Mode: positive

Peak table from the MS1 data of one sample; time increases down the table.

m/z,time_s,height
243.873,942,5.1e1
575.476,942,3.2e1
554.525,942,6.9e1
650.607,942,5.3e1
647.573,942,2.6e1
700.612,942,2.4e1
165.984,942,2.1e1
706.667,942,2.0e1
365.249,943,6.1e1
638.594,943,5.7e1
510.464,943,4.9e1
553.510,943,4.8e1
541.502,943,2.5e1
301.130,943,1.8e1
245.877,943,1.7e1
712.608,943,1.6e1
143.963,943,7.2e1
648.592,943,6.3e1
524.470,943,6.2e1
567.520,943,5.0e1
614.514,943,3.9e1
505.205,943,3.1e1
366.263,943,2.3e1
580.536,944,8.7e1
566.513,944,8.4e1
536.472,944,7.1e1
782.493,944,6.7e1
574.491,944,5.0e1
546.451,944,3.6e1
506.431,944,3.3e1
142.992,944,2.6e1
716.656,944,2.1e1
606.551,944,7.6e1
596.565,944,5.9e1
616.519,944,5.7e1
565.506,944,4.4e1
639.603,944,3.8e1
549.471,944,3.7e1
708.661,944,2.2e1
622.583,945,7.1e1
512.487,945,3.9e1
589.508,945,3.5e1
531.221,945,3.2e1
661.584,945,3.1e1
673.575,945,2.2e1
513.483,945,1.7e1
102.133,945,1.7e1
579.519,945,4.2e1
518.430,945,2.6e1
103.963,945,1.6e1
554.514,946,6.9e1
633.557,946,4.6e1
539.500,946,3.5e1
601.502,946,2.9e1
618.541,946,7.2e1
642.545,946,4.3e1
674.589,946,3.9e1
496.445,946,3.7e1
698.584,946,2.1e1
229.139,946,1.8e1
456.421,946,1.8e1
610.574,947,6.4e1
522.460,947,6.0e1
652.621,947,5.1e1
664.606,947,5.0e1
577.506,947,4.3e1
356.170,947,3.8e1
591.516,947,3.7e1
659.566,947,2.7e1
547.451,947,2.2e1
721.533,947,2.0e1
604.527,947,8.0e1
579.526,947,5.0e1
688.609,947,4.0e1
609.571,947,3.5e1
529.332,947,3.5e1
665.627,947,3.0e1
686.598,947,2.9e1
383.341,947,2.6e1
804.473,947,2.3e1
587.485,947,2.3e1
720.657,947,1.9e1
548.473,948,6.1e1
588.494,948,5.4e1
702.624,948,4.3e1
182.962,948,4.0e1
537.481,948,3.8e1
615.511,948,3.1e1
555.518,948,2.7e1
805.477,948,2.1e1
632.560,948,6.1e1
560.466,948,3.9e1
672.578,948,3.6e1
186.975,948,2.7e1
679.609,948,2.3e1
714.623,948,2.2e1
115.967,948,2.2e1
223.980,948,2.1e1
714.414,948,1.9e1
101.013,948,1.7e1
582.545,949,6.4e1
616.530,949,6.4e1
524.471,949,6.1e1
624.581,949,6.0e1
638.601,949,6.0e1
574.490,949,5.2e1
560.476,949,4.1e1
586.483,949,3.9e1
661.601,949,3.5e1
670.577,949,3.3e1
645.553,949,2.8e1
542.517,949,2.7e1
527.504,949,1.9e1
533.442,949,1.8e1
568.534,949,7.5e1
512.481,949,4.4e1
684.570,949,3.0e1
145.959,949,2.9e1
700.610,949,2.8e1
558.463,949,2.7e1
728.635,949,2.1e1
650.594,950,6.7e1
243.879,950,4.2e1
525.483,950,3.2e1
494.429,950,3.0e1
804.500,950,2.0e1
284.901,950,1.9e1
165.990,950,1.7e1
538.489,950,8.2e1
565.520,950,4.5e1
689.608,950,3.1e1
712.605,950,2.1e1
691.628,950,2.0e1
579.513,951,4.6e1
604.530,951,7.3e1
522.456,951,5.8e1
485.304,951,4.6e1
609.560,951,4.5e1
583.558,951,3.5e1
598.570,951,3.3e1
485.311,952,7.4e1
630.543,952,5.1e1
658.566,952,4.5e1
614.519,952,4.2e1
569.534,952,3.3e1
689.627,952,2.3e1
521.445,952,1.9e1
626.616,952,1.6e1
782.500,952,7.4e1
534.461,952,4.7e1
595.541,952,4.1e1
570.542,952,3.6e1
684.582,952,3.0e1
589.512,952,2.9e1
712.409,952,2.8e1
732.658,952,2.1e1
621.371,952,1.8e1
610.568,953,6.2e1
593.529,953,5.8e1
649.580,953,4.4e1
380.185,953,3.4e1
655.524,953,2.2e1
601.511,953,2.2e1
599.360,953,1.6e1
636.583,953,7.2e1
510.460,953,4.8e1
783.517,953,4.3e1
647.574,953,4.2e1
591.525,953,4.1e1
631.552,953,3.8e1
698.580,953,2.4e1
927.155,953,2.2e1
283.252,953,2.1e1
715.126,953,2.0e1
765.377,953,1.8e1
457.272,953,1.8e1
471.300,953,1.8e1
540.507,954,6.2e1
660.576,954,5.7e1
338.316,954,4.4e1
182.957,954,3.5e1
611.579,954,2.4e1
337.251,954,2.0e1
620.564,954,8.0e1
562.488,954,7.1e1
596.555,954,6.8e1
602.515,954,6.5e1
676.617,954,5.7e1
243.874,954,4.3e1
441.284,955,8.0e1
678.630,955,5.3e1
703.619,955,3.1e1
670.568,955,3.1e1
559.459,955,2.2e1
544.444,955,1.9e1
560.473,955,5.0e1
619.539,955,4.5e1
645.557,955,3.2e1
623.571,955,3.0e1
484.463,955,2.9e1
497.443,955,2.5e1
734.673,955,2.5e1
693.627,955,2.4e1
731.633,955,1.8e1
524.478,956,5.9e1
617.527,956,3.8e1
546.454,956,3.5e1
645.547,956,3.1e1
541.514,956,2.6e1
527.493,956,2.5e1
115.969,956,1.6e1
618.544,956,8.1e1
602.508,956,5.8e1
581.539,956,4.8e1
471.222,956,3.5e1
542.514,956,3.4e1
549.462,956,2.9e1
648.584,957,6.5e1
782.510,957,6.0e1
652.602,957,5.5e1
644.552,957,5.2e1
563.480,957,4.1e1
508.439,957,3.6e1
572.464,957,3.4e1
142.989,957,2.4e1
515.339,957,1.9e1
554.523,957,7.3e1
540.499,957,6.6e1
660.586,957,5.6e1
520.439,957,3.4e1
589.498,957,3.3e1
482.438,957,3.1e1
508.452,958,3.7e1
708.648,958,3.1e1
112.521,958,3.0e1
611.576,958,2.7e1
700.606,958,2.7e1
547.456,958,2.1e1
563.489,958,3.1e1
730.654,958,2.8e1
556.543,958,2.8e1
757.459,958,1.7e1
664.616,959,5.1e1
617.372,959,3.6e1
535.457,959,3.0e1
507.246,959,2.5e1
583.560,959,2.4e1
518.422,959,2.3e1
640.616,959,2.0e1
650.602,959,6.2e1
607.548,959,5.4e1
635.565,959,4.9e1
338.323,959,2.6e1
681.537,959,1.9e1
615.351,959,1.8e1
136.023,959,1.7e1
553.504,960,5.0e1
565.511,960,4.7e1
591.520,960,4.2e1
704.638,960,3.2e1
677.624,960,3.1e1
601.352,960,2.7e1
497.454,960,2.3e1
681.634,960,2.1e1
413.245,960,4.7e1
647.564,960,4.0e1
651.591,960,3.4e1
556.525,960,3.1e1
698.598,960,2.3e1
689.621,960,1.9e1
561.480,961,3.4e1
702.631,961,3.2e1
783.505,961,2.8e1
251.177,961,2.5e1
705.625,961,2.4e1
332.276,961,8.6e1
310.714,961,6.2e1
610.576,961,6.2e1
642.541,961,5.4e1
621.559,961,5.1e1
791.456,961,3.8e1
310.924,961,3.0e1
484.441,961,1.9e1
574.482,962,5.5e1
641.537,962,4.9e1
275.263,962,4.4e1
555.534,962,3.9e1
600.499,962,3.6e1
628.533,962,3.5e1
256.142,962,2.7e1
629.521,962,2.5e1
720.675,962,2.5e1
378.276,962,2.2e1
664.611,962,5.8e1
658.562,962,5.6e1
581.530,962,4.4e1
200.158,962,3.7e1
670.579,962,3.4e1
480.421,962,1.5e1
554.518,963,7.2e1
650.595,963,7.0e1
567.529,963,4.7e1
652.611,963,5.9e1
677.615,963,3.6e1
645.565,963,3.2e1
182.186,963,1.8e1
622.578,964,7.3e1
651.581,964,3.8e1
615.500,964,3.5e1
586.482,964,3.0e1
762.686,964,1.6e1
758.662,964,1.5e1
608.554,964,8.5e1
111.524,964,3.4e1
508.452,964,3.0e1
712.610,964,2.0e1
678.631,965,4.6e1
549.475,965,3.6e1
569.532,965,3.4e1
146.982,965,3.3e1
647.555,965,3.1e1
704.645,965,2.9e1
158.965,965,2.1e1
536.473,966,7.5e1
538.490,966,7.0e1
562.488,966,6.4e1
638.602,966,5.9e1
644.558,966,4.8e1
601.491,966,3.0e1
730.643,966,2.5e1
492.423,966,2.0e1
112.519,966,1.9e1
765.409,966,1.7e1
756.671,966,1.6e1
632.555,966,7.9e1
616.537,966,5.5e1
139.986,966,5.1e1
686.592,966,4.4e1
581.542,966,4.1e1
629.518,966,3.8e1
563.486,966,3.8e1
575.473,966,3.4e1
671.566,966,2.5e1
646.571,967,6.8e1
662.594,967,6.7e1
652.592,967,5.8e1
510.462,967,5.4e1
579.519,967,5.1e1
143.960,967,4.4e1
273.156,967,3.0e1
541.504,967,2.3e1
760.653,967,2.1e1
568.532,967,8.3e1
634.574,967,8.2e1
690.612,967,4.2e1
570.556,967,3.2e1
537.475,967,3.1e1
498.461,967,3.0e1
608.564,968,8.2e1
540.508,968,5.2e1
628.522,968,4.4e1
560.477,968,4.0e1
732.657,968,2.7e1
778.474,968,2.2e1
103.962,968,2.1e1
593.539,968,4.8e1
619.540,968,4.7e1
637.588,968,4.4e1
591.505,968,4.3e1
700.607,968,3.7e1
542.513,968,2.7e1
482.436,968,2.4e1
548.474,969,5.5e1
539.491,969,3.7e1
511.462,969,2.6e1
140.995,969,2.3e1
223.981,969,1.9e1
648.587,969,7.4e1
630.551,969,6.6e1
524.472,969,6.2e1
633.549,969,5.2e1
567.517,969,4.9e1
146.982,969,3.7e1
546.452,969,3.6e1
718.654,969,3.1e1
927.156,969,2.6e1
636.588,970,7.1e1
623.570,970,5.1e1
652.615,970,4.8e1
702.619,970,4.2e1
756.484,970,3.7e1
338.321,970,7.7e1
554.527,970,6.0e1
268.218,970,5.4e1
311.296,970,4.8e1
522.455,970,4.5e1
534.456,970,4.3e1
525.468,970,3.0e1
284.169,970,2.9e1
523.449,970,2.3e1
